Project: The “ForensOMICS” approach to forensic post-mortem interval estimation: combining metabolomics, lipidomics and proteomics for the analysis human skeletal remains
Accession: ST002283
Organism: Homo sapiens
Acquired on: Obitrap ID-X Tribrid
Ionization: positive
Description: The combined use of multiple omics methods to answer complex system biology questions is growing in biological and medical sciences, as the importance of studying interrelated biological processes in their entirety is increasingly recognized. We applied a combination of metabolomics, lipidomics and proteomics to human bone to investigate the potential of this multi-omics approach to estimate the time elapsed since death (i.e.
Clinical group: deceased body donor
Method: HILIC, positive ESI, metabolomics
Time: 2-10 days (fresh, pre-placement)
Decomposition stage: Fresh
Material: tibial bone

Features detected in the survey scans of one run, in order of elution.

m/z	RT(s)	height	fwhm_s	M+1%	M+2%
539.7171	347	7.9e4	11	-	-
464.4301	347	7.9e4	4	-	-
104.1097	347	7.8e4	3	-	-
713.0082	347	7.8e4	21	-	-
757.0345	347	6.8e4	10	-	-
453.2454	347	6.7e4	6	-	-
427.2657	347	6.1e4	5	-	-
680.4775	347	6.0e4	34	-	-
483.4078	347	5.9e4	4	-	-
378.1749	347	5.9e4	8	-	-
146.1172	349	1.6e5	7	-	-
131.0811	349	7.8e4	10	-	-
553.7237	350	1.2e5	40	-	-
202.1796	351	2.8e5	6	9	-
266.1106	351	9.7e4	6	-	-
607.7627	351	8.0e4	5	-	-
173.4612	351	3.1e5	2	-	-
836.5873	351	1.6e5	8	-	-
143.1175	351	1.2e5	9	-	-
116.0814	351	8.7e4	6	-	-
163.1225	351	7.6e4	8	-	-
115.0862	354	6.3e4	7	-	-
173.4623	354	3.3e5	2	-	-
357.1763	354	1.4e5	5	-	-
539.3830	354	1.1e5	8	-	-
367.2688	354	7.2e4	6	-	-
166.0718	355	2.5e5	6	-	-
358.2079	355	1.7e5	6	20	-
173.4593	355	1.1e5	6	-	-
198.1231	355	9.7e4	5	-	-
814.0732	355	3.7e5	27	-	-
369.1767	355	2.5e5	11	14	-
578.0773	355	2.4e5	5	-	-
120.0552	355	2.3e5	6	-	-
386.2033	355	2.0e5	13	-	-
114.0658	355	2.0e5	22	-	-
568.7336	355	1.5e5	2	-	-
534.0512	355	1.5e5	21	-	-
371.2036	355	1.4e5	4	-	-
498.2664	355	1.1e5	9	-	-
351.1060	355	1.1e5	6	-	-
539.2813	355	1.0e5	20	-	-
479.6424	355	9.8e4	2	-	-
708.5102	355	9.3e4	23	73	-
514.3889	355	9.1e4	3	-	-
187.1184	355	8.8e4	5	-	-
104.1098	355	8.6e4	5	-	-
622.3945	355	8.5e4	6	-	-
556.4408	355	8.4e4	3	-	-
554.3925	355	7.7e4	5	-	-
580.9292	355	6.2e4	4	-	-
909.6212	355	6.2e4	7	-	-
716.4353	355	6.0e4	7	-	-
598.4190	355	6.0e4	6	-	-
688.4828	355	5.9e4	3	-	-
612.4253	357	6.6e4	26	-	-
408.1850	357	1.8e5	12	23	-
364.1498	357	1.2e5	12	-	-
285.1549	357	7.9e4	12	-	-
268.1285	357	7.8e4	6	-	-
640.7375	357	6.0e4	17	-	-
176.1024	359	1.3e5	6	-	-
194.1282	359	6.5e4	6	-	-
231.1445	360	1.5e5	6	-	-
461.2115	360	1.0e5	8	-	-
202.1068	360	9.5e4	6	-	-
201.1340	360	8.6e4	6	-	-
270.1441	361	1.7e5	11	15	-
292.1260	361	1.7e5	9	-	-
156.1014	361	7.8e4	11	-	-
439.2293	361	1.5e5	9	25	-
171.1122	362	6.1e4	6	-	-
286.1390	362	1.3e5	8	-	-
294.1052	362	1.0e5	8	-	-
159.0759	363	7.1e4	6	-	-
286.1865	364	7.9e4	5	-	-
197.0915	364	8.4e4	8	-	-
209.0948	364	6.3e4	5	-	-
173.4621	365	1.9e5	3	-	-
272.1233	365	1.8e5	9	-	-
524.2818	365	8.2e4	11	-	-
327.1654	365	7.7e4	11	-	-
472.2509	365	7.1e4	8	-	-
525.2863	365	6.3e4	10	-	-
231.1697	365	1.1e5	5	-	-
278.1104	368	3.5e5	11	15	-
252.0948	368	2.0e5	7	-	-
230.1129	368	8.6e4	7	-	-
858.6006	369	1.3e5	4	-	-
776.4848	369	9.6e4	4	-	-
228.1700	369	8.9e4	6	-	-
651.4551	369	8.8e4	4	70	-
700.5562	369	8.4e4	4	-	-
394.3519	369	7.9e4	4	-	-
921.6897	369	7.6e4	5	-	-
453.2452	369	7.5e4	4	-	-
185.1390	369	7.5e4	6	-	-
301.1863	369	6.8e4	11	-	-
342.1766	369	6.7e4	7	-	-
301.1499	369	6.2e4	9	-	-
